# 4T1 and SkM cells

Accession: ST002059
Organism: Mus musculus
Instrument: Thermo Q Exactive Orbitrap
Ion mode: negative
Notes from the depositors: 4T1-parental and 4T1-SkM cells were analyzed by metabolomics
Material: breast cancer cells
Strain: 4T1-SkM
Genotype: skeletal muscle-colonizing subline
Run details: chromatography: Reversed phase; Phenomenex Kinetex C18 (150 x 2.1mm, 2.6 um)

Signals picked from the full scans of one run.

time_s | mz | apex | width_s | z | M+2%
123 | 462.211 | 9.6e3 | 4 | - | -
123 | 195.138 | 9.0e3 | 2 | - | -
123 | 452.174 | 6.8e3 | 4 | - | -
123 | 789.498 | 2.6e3 | 4 | - | -
124 | 243.196 | 2.0e4 | 3 | - | -
124 | 180.066 | 6.6e3 | 3 | - | -
124 | 413.255 | 6.2e3 | 2 | - | -
124 | 395.240 | 6.2e3 | 10 | - | -
124 | 391.270 | 3.7e3 | 11 | - | -
124 | 479.118 | 3.0e3 | 11 | - | -
124 | 475.198 | 2.4e4 | 4 | 1 | -
124 | 489.213 | 1.5e4 | 4 | 1 | -
124 | 207.138 | 1.3e4 | 2 | - | -
124 | 313.239 | 1.1e4 | 3 | - | -
124 | 421.300 | 1.0e4 | 22 | - | -
124 | 169.123 | 8.6e3 | 4 | - | -
124 | 611.404 | 6.0e3 | 5 | - | -
124 | 867.516 | 4.0e3 | 2 | - | -
124 | 465.169 | 3.7e3 | 2 | - | -
124 | 397.236 | 2.5e3 | 5 | - | -
124 | 405.284 | 2.0e3 | 4 | - | -
124 | 295.228 | 1.9e3 | 4 | - | -
125 | 191.107 | 1.3e4 | 3 | - | -
125 | 371.244 | 1.0e4 | 2 | - | -
125 | 296.223 | 4.1e3 | 4 | - | -
125 | 204.124 | 2.2e3 | 4 | - | -
125 | 279.197 | 6.0e4 | 3 | 1 | -
126 | 487.419 | 4.7e4 | 2 | - | -
126 | 211.133 | 4.0e4 | 2 | 1 | -
126 | 255.197 | 1.4e4 | 3 | - | -
126 | 803.514 | 4.1e3 | 3 | - | -
126 | 277.181 | 1.3e4 | 2 | - | -
126 | 335.223 | 6.0e3 | 2 | - | -
126 | 253.181 | 5.0e3 | 3 | - | -
126 | 546.266 | 2.8e3 | 6 | - | -
127 | 383.268 | 5.1e4 | 2 | - | -
127 | 397.283 | 4.2e4 | 2 | - | -
127 | 531.248 | 1.0e4 | 23 | 1 | -
127 | 839.493 | 7.9e3 | 3 | - | -
127 | 382.263 | 3.1e3 | 3 | - | -
